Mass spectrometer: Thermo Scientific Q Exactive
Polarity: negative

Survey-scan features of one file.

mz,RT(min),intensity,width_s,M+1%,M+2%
339.145,2.89,1.1e6,4,19,-
427.169,2.90,2.8e6,4,23,28
192.066,2.90,1.4e6,4,11,-
410.200,2.90,1.2e6,4,25,-
242.176,2.90,1.3e6,4,12,-
197.808,2.91,1.7e6,3,-,-
195.811,2.91,1.4e6,3,-,-
365.246,2.91,1.2e6,5,25,35
330.134,2.93,2.1e6,4,28,-
329.233,2.93,9.9e5,5,-,-
530.279,2.93,3.6e6,7,29,2
71.013,2.93,1.2e6,14,-,-
554.346,2.94,8.0e6,5,31,-
582.378,2.94,5.9e6,5,30,-
558.333,2.94,5.2e6,5,28,31
602.346,2.94,4.2e6,5,33,7
619.289,2.94,3.1e6,5,34,10
578.346,2.94,2.3e6,5,30,-
599.320,2.94,1.7e6,5,33,9
580.362,2.94,1.5e6,5,35,-
524.278,2.94,1.3e6,5,33,-
530.302,2.94,7.0e6,5,26,31
578.302,2.94,3.6e6,5,31,30
554.302,2.94,2.1e6,5,29,-
480.310,2.94,1.9e6,5,25,4
500.278,2.94,1.7e6,5,27,4
452.278,2.94,1.5e6,5,24,-
556.320,2.94,1.3e6,5,-,-
307.112,2.94,1.1e6,7,17,-
626.346,2.94,9.6e5,5,38,-
160.842,2.95,9.9e5,2,-,-
75.008,2.96,2.9e6,10,-,-
464.302,2.96,9.6e5,9,33,-
96.970,3.02,7.9e6,34,-,-
98.967,3.02,3.1e6,34,-,-
73.029,3.02,1.6e6,84,4,-
134.895,3.06,5.1e6,40,-,-
136.892,3.06,1.7e6,40,-,-
141.017,3.11,4.2e6,26,5,1
119.035,3.12,4.3e6,74,-,-
208.934,3.14,1.4e6,23,-,-
94.925,3.17,1.7e6,38,-,-
155.911,3.17,1.1e6,13,13,-
182.930,3.18,1.7e6,14,12,43
92.928,3.19,2.4e6,40,-,-
197.808,3.21,2.1e6,4,-,-
195.811,3.21,1.6e6,4,-,-
199.805,3.21,9.7e5,4,-,-
160.842,3.27,1.4e6,1,-,-
162.839,3.28,1.3e6,1,-,-
197.808,3.30,4.9e6,2,-,-
195.811,3.30,4.0e6,2,-,-
160.842,3.30,3.6e6,2,-,-
162.839,3.30,3.4e6,2,3,31
199.805,3.30,2.3e6,2,-,-
199.805,3.37,1.4e6,4,-,-
160.842,3.39,2.1e6,4,-,-
162.839,3.39,2.0e6,3,-,-
85.999,3.41,1.6e6,59,-,-
80.917,3.48,3.6e6,39,-,-
78.919,3.50,3.1e6,38,-,-
248.997,3.67,2.5e6,15,-,-
144.045,3.73,3.2e6,36,-,-
158.061,3.74,3.1e7,36,11,1
189.004,3.78,4.8e6,15,7,-
161.009,3.78,1.3e6,15,6,-
89.024,3.78,2.6e6,84,-,-
117.019,3.78,1.7e6,16,6,-
157.123,3.80,2.2e6,14,-,-
161.108,3.81,1.3e6,41,12,5
106.041,3.82,3.1e6,6,5,-
83.025,3.82,1.5e6,12,4,-
101.024,3.84,1.7e6,23,-,-
512.268,3.87,2.0e6,8,26,3
333.091,3.87,1.4e6,8,16,4
202.091,3.87,1.0e6,7,10,5
143.108,3.89,1.5e6,12,9,-
148.040,3.96,1.2e6,28,10,-
87.009,3.97,3.3e6,14,3,-
129.092,3.98,1.1e6,7,10,-
106.041,3.98,2.3e6,4,-,-
115.077,4.06,3.5e6,6,7,-
265.075,4.06,1.0e6,7,-,-
241.073,4.06,1.3e6,4,13,-
514.284,4.07,3.3e6,5,29,3
512.268,4.07,1.2e6,5,29,-
95.025,4.10,1.9e6,11,5,-
426.185,4.12,1.2e6,5,22,31
83.036,4.21,1.4e6,10,-,-
168.066,6.36,3.2e6,68,-,-
106.041,6.68,1.0e6,2,-,-
530.301,6.99,7.6e6,4,26,32
514.284,6.99,6.9e6,4,27,3
558.333,6.99,4.7e6,4,29,32
578.302,6.99,2.9e6,4,32,30
619.289,6.99,1.7e6,4,38,12
296.617,6.99,1.3e6,4,34,-
556.318,6.99,1.2e6,4,31,27
599.320,6.99,1.1e6,4,-,-
480.309,6.99,1.1e6,4,21,-
